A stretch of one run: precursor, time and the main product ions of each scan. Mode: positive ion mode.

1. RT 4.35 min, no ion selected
508.2130:86 512.5844:100 519.5833:13 744.7062:14 768.7354:43 769.7500:39 770.9167:94

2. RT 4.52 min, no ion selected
795.6880:100 796.8333:4 800.4301:30

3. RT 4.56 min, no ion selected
519.2582:100 520.2500:97

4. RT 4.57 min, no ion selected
825.8066:100 829.8334:18

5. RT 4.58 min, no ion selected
661.6667:100

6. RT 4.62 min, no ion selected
701.6667:100

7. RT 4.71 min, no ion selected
715.8333:27 716.4869:100

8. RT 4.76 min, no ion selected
782.6127:11 783.5292:100 784.5006:22 785.4509:21 791.5833:4

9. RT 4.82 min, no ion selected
656.6541:22 657.3538:100 658.7509:4 663.0947:3

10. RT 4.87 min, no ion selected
534.5833:6 535.5833:35 536.5833:100

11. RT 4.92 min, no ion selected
824.7042:100 825.5499:62 826.7953:30

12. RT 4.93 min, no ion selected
727.8333:25 728.5581:100

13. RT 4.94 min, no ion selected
632.5043:100

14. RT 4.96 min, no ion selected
658.7209:8 688.6744:3 740.3846:100 741.5655:6 742.7568:12

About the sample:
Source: Mus musculus
Acquired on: TSQ Altis
Run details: material: cerebrum (brain); treatment: control diet (OpenStandard Diet); chromatography: None (Direct infusion); sample source: Cerebrum
Project: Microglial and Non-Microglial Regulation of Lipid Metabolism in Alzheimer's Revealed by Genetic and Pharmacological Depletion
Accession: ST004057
